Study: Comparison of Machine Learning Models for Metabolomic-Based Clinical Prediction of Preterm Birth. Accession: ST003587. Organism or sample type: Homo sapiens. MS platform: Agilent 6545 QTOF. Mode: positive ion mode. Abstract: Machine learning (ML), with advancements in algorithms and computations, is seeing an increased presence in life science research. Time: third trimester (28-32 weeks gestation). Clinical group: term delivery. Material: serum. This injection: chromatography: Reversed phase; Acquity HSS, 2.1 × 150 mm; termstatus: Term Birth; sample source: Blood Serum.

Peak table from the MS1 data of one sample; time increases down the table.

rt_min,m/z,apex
8.00,172.170,5.9e3
8.00,425.260,2.6e3
8.01,272.221,1.3e3
8.01,294.203,4.1e3
8.01,205.119,1.3e3
8.01,254.211,9.6e2
8.02,277.140,6.6e3
8.02,160.956,1.1e3
8.03,251.161,1.5e3
8.03,422.783,1.3e3
8.03,255.158,3.0e3
8.03,413.249,1.1e3
8.03,471.218,9.3e2
8.04,265.103,1.7e3
8.05,381.233,9.9e2
8.05,272.258,9.3e2
8.06,125.986,4.0e3
8.06,247.129,2.6e3
8.06,739.479,1.0e3
8.07,225.148,2.5e3
8.07,265.140,1.1e3
8.07,297.166,2.2e3
8.08,332.182,3.1e3
8.08,249.145,2.8e3
8.08,261.109,1.1e3
8.09,209.153,1.6e3
8.10,289.140,2.3e3
8.10,353.192,1.9e3
8.10,311.182,1.2e3
8.11,307.186,4.2e3
8.11,349.161,1.5e3
8.12,385.221,4.2e3
8.12,212.088,3.3e3
8.12,286.273,2.4e3
8.12,199.169,1.3e3
8.12,417.244,1.3e3
8.12,232.601,1.1e3
8.12,402.247,4.3e3
8.12,367.210,3.9e3
8.12,461.270,9.5e2
8.13,281.135,4.2e3
8.14,425.213,4.0e3
8.14,330.166,1.7e3
8.14,381.150,1.9e3
8.15,265.104,2.7e3
8.15,347.218,1.2e3
8.15,156.578,1.0e3
8.15,302.304,2.4e3
8.15,413.136,1.9e3
8.17,233.114,3.0e3
8.17,337.160,1.6e3
8.18,329.315,2.3e3
8.18,307.150,9.4e2
8.19,157.083,1.6e3
8.19,171.138,1.4e3
8.19,305.171,1.0e3
8.19,393.187,1.8e3
8.19,373.218,1.4e3
8.20,285.064,1.3e3
8.20,192.138,1.1e3
8.20,608.874,1.0e3
8.20,379.207,9.8e2
8.21,353.156,5.3e3
8.21,347.265,2.8e3
8.21,630.385,1.3e3
8.21,325.283,1.3e3
8.21,359.218,9.3e2
8.22,627.907,9.7e2
8.22,318.299,9.3e2
8.23,255.098,1.2e3
8.24,563.374,2.4e3
8.24,586.359,2.1e3
8.24,608.372,1.7e3
8.24,299.146,1.4e3
8.24,437.177,1.2e3
8.24,605.895,1.1e3
8.24,233.151,1.7e3
8.25,437.225,9.9e2
8.25,240.120,2.6e3
8.25,586.861,1.2e3
8.25,275.122,9.7e2
8.26,564.347,2.2e3
8.26,387.179,6.8e3
8.26,404.205,5.8e3
8.26,253.140,1.1e3
8.27,425.134,3.6e3
8.27,561.868,1.6e3
8.27,316.187,1.4e3
8.27,583.881,1.3e3
8.27,189.090,1.6e3
8.28,359.181,1.7e3
8.29,207.135,2.0e3
8.30,351.215,3.8e3
8.30,262.177,2.4e3
8.30,517.842,1.6e3
8.30,303.215,2.4e3
8.31,335.182,5.0e3
8.31,285.205,3.1e3
8.31,542.333,2.7e3
8.31,520.320,2.7e3
8.31,347.180,9.4e2
8.31,396.239,1.0e3
8.32,539.855,1.6e3
8.32,725.462,9.3e2
8.33,498.809,1.4e3
8.33,518.344,1.0e3
8.33,379.171,9.8e2
8.34,280.188,2.8e3
8.35,393.187,5.3e3
8.35,498.307,2.4e3
8.35,307.114,1.3e3
8.36,279.192,1.6e3
8.36,681.435,1.5e3
8.36,495.829,1.4e3
8.37,476.294,2.3e3
8.38,254.120,4.4e3
8.38,637.408,2.4e3
8.38,204.090,7.1e3
8.38,407.183,2.9e3
8.38,255.156,2.8e3
8.38,225.148,1.7e3
8.38,221.117,1.6e3
8.38,453.180,1.5e3
8.38,473.816,1.4e3
8.38,452.187,1.3e3
8.38,459.194,1.0e3
8.39,263.161,6.9e3
8.39,341.120,2.8e3
8.39,333.166,2.8e3
8.39,251.162,1.8e3
8.39,224.603,1.7e3
8.39,306.190,1.2e3
8.39,632.455,1.0e3
8.40,472.301,2.3e3
8.41,450.320,2.6e3
8.41,588.430,1.4e3
8.41,315.135,1.3e3
8.41,414.298,1.1e3
8.42,467.166,4.5e3
8.42,549.359,4.7e3
8.42,307.047,4.3e3
8.42,269.171,3.6e3
8.42,593.385,3.3e3
8.42,242.069,2.4e3
8.42,137.522,2.0e3
8.42,121.028,1.8e3
8.42,181.038,1.1e3
8.42,324.037,9.3e2
8.43,275.161,2.4e3
8.43,544.403,2.0e3
8.43,93.989,1.4e3
8.43,172.052,1.4e3
8.43,114.502,1.2e3
8.43,463.231,1.1e3
8.43,531.218,2.4e3
8.43,451.803,1.0e3
8.44,415.244,1.2e3
8.44,251.127,1.9e3
8.45,209.117,1.2e3
8.46,500.377,2.3e3
8.46,379.207,2.0e3
8.46,454.281,1.8e3
8.46,506.336,1.4e3
8.46,439.228,2.8e3
8.46,432.268,1.4e3
8.47,505.333,5.9e3
8.48,339.176,4.2e3
8.48,313.176,1.0e3
8.49,332.315,1.1e3
8.50,319.150,2.3e3
8.52,171.138,1.1e3
8.52,410.254,1.0e3
8.53,153.127,1.1e3
8.53,295.188,1.0e3
8.54,209.153,5.2e3
8.54,231.135,3.0e3
8.54,369.226,5.7e3
8.54,213.096,2.2e3
8.54,404.262,1.6e3
8.54,331.150,1.2e3
8.54,305.171,1.1e3
8.54,405.186,9.9e2
8.55,284.221,5.9e3
8.56,128.951,2.3e3
8.56,121.088,1.8e3
8.56,233.608,1.0e3
8.57,297.177,2.0e3
8.57,634.915,1.0e3
8.57,456.351,2.3e3
8.57,303.155,1.6e3
8.57,331.223,1.2e3
8.58,158.962,6.4e3
8.59,186.185,2.8e3
8.59,321.166,1.4e3
8.59,412.325,1.4e3
8.59,453.167,1.4e3
8.60,415.210,3.3e3
8.60,432.237,1.3e3
8.61,615.380,1.6e3
8.61,207.135,1.5e3
8.61,593.869,1.0e3
8.62,612.902,1.2e3
8.62,269.137,9.6e2
8.62,308.124,3.2e3
8.62,209.117,1.1e3
8.63,286.143,2.4e3
8.63,195.583,2.1e3
8.63,258.278,2.1e3
8.64,467.223,1.6e3
8.64,277.140,1.4e3
8.64,355.148,9.7e2
8.65,447.273,1.5e3
8.65,252.122,1.3e3
8.65,135.080,1.8e3
8.65,466.808,1.2e3
8.65,469.286,1.2e3
8.65,568.876,1.1e3
8.65,261.145,1.1e3
8.66,251.163,5.6e3
8.66,350.986,4.9e3
8.66,327.006,2.9e3
8.66,329.004,2.7e3
8.66,98.984,2.4e3
8.66,417.223,1.3e3
8.66,119.086,1.3e3
8.66,165.572,9.9e2
8.67,273.145,6.7e3
8.67,289.176,2.3e3
8.67,571.354,1.9e3
8.67,523.301,1.2e3
8.67,239.125,9.9e2
8.67,212.200,1.0e3
8.68,348.989,5.1e3
8.68,373.254,3.8e3
8.68,407.202,1.3e3
8.68,590.889,1.3e3
8.68,325.197,1.1e3
8.69,269.171,1.1e3
8.69,549.843,1.1e3
8.70,345.202,3.8e3
8.70,255.194,1.8e3
8.70,289.200,3.5e3
8.71,371.325,6.3e3
8.71,393.307,1.5e3
8.71,546.863,1.4e3
8.71,237.184,1.3e3
8.72,316.187,3.5e3
8.72,517.275,2.3e3
8.72,301.251,1.0e3
8.72,341.171,1.4e3
8.72,444.795,1.2e3
8.73,425.260,1.8e3
8.73,422.782,1.4e3
8.73,343.246,9.6e2
8.74,186.185,9.7e2
8.74,363.176,6.1e3
8.74,195.583,2.7e3
8.74,265.140,2.7e3
8.74,324.216,1.1e3
8.75,235.166,2.5e3
8.75,186.956,1.6e3
8.75,445.198,1.2e3
8.75,179.107,1.1e3
8.75,403.247,2.3e3
8.76,527.328,1.7e3
8.77,435.210,5.0e3
8.77,400.769,1.4e3
8.77,413.228,9.6e2
8.77,379.171,2.0e3
8.78,524.850,1.2e3
8.78,527.830,1.1e3
8.78,403.748,9.4e2
8.78,412.320,3.4e3
8.79,505.315,1.6e3
8.79,381.234,1.7e3
8.79,323.181,1.3e3
8.80,621.416,1.5e3
8.80,490.289,1.3e3
8.81,369.226,3.7e3
8.81,468.306,3.1e3
8.81,351.215,2.1e3
8.81,398.240,1.2e3
8.81,696.456,1.0e3
8.81,759.426,9.3e2
8.81,386.252,6.4e3
8.81,407.181,2.5e3
8.81,313.164,2.2e3
8.81,295.152,1.8e3
8.81,739.479,1.5e3
8.81,221.116,1.2e3
8.81,502.837,1.1e3
8.81,224.604,1.0e3
8.83,283.129,3.4e3
8.84,163.585,2.6e3
8.84,453.244,2.4e3
8.84,431.261,1.3e3
8.84,331.141,1.3e3
8.84,690.498,1.3e3
8.84,269.171,1.1e3
8.85,777.393,2.6e3
8.85,233.586,1.5e3
8.85,823.377,1.1e3
8.85,254.100,1.0e3
8.86,339.213,3.2e3
8.86,172.169,3.2e3
8.86,695.453,2.9e3
8.86,160.562,2.5e3
8.86,335.145,1.7e3
8.86,181.075,1.4e3
8.86,404.218,2.1e3
8.86,483.302,1.4e3
8.89,651.427,4.5e3
8.89,453.206,1.1e3
8.89,646.471,1.9e3
8.91,449.213,2.9e3
8.91,539.855,1.1e3
8.91,461.289,9.9e2
8.91,652.430,1.2e3
8.91,347.181,9.4e2
8.92,335.182,3.1e3
8.92,296.160,1.1e3
8.93,251.197,1.2e3
8.93,294.205,1.0e3
8.93,319.188,1.4e3
8.94,285.106,4.4e3
8.94,359.218,3.4e3
8.94,602.445,2.3e3
8.94,644.402,1.1e3
8.94,501.175,1.0e3
8.94,289.137,3.2e3
8.94,238.110,2.5e3
8.94,297.109,2.3e3
8.94,327.192,2.1e3
8.94,244.128,2.0e3
8.94,369.127,1.7e3
8.94,267.155,1.4e3
8.94,203.102,1.3e3
8.94,295.111,1.2e3
8.95,331.150,6.6e3
8.95,607.401,5.8e3
8.95,411.205,5.3e3
8.95,226.951,4.1e3
8.95,353.132,2.9e3
8.95,299.080,2.8e3
8.95,271.086,2.3e3
8.95,90.976,1.9e3
8.95,197.084,1.7e3
8.95,415.150,1.6e3
8.95,243.090,9.7e2
8.95,278.208,4.0e3
8.95,285.146,1.5e3
8.96,324.149,3.9e3
8.96,365.192,9.7e2
8.96,425.213,3.1e3
8.96,357.202,1.7e3
8.96,319.150,1.4e3
8.97,297.145,5.3e3
8.97,235.166,2.5e3
8.97,465.207,1.4e3
8.97,497.270,1.3e3
8.98,540.304,2.3e3
8.98,191.179,1.6e3
8.98,286.309,1.1e3
8.98,278.638,1.0e3
8.98,209.190,3.7e3
8.98,518.324,3.1e3
8.99,107.086,1.3e3
8.99,274.179,1.2e3
8.99,496.331,9.9e2
9.00,119.085,6.4e3
9.00,517.842,1.4e3
9.00,846.440,2.7e3
9.00,281.137,2.1e3
9.00,135.080,1.9e3
9.00,91.054,1.5e3
9.00,474.259,1.1e3
9.00,622.387,1.0e3
9.01,460.268,5.7e3
9.01,253.631,5.3e3
9.01,227.082,2.2e3
9.01,247.595,1.0e3
9.01,234.148,2.7e3
9.02,564.377,1.9e3
9.02,285.203,1.9e3
9.03,498.307,1.9e3
9.03,295.188,1.3e3
9.04,393.221,5.1e3
9.04,558.419,2.8e3
9.04,379.171,1.5e3
9.04,600.375,1.3e3
9.04,224.604,1.1e3
9.05,369.226,5.7e3
9.05,186.185,3.8e3
9.05,542.326,1.9e3
9.05,310.234,1.8e3
9.06,473.816,2.3e3
9.06,495.829,1.9e3
9.06,575.884,9.3e2
9.07,476.293,2.7e3
9.07,212.200,2.5e3
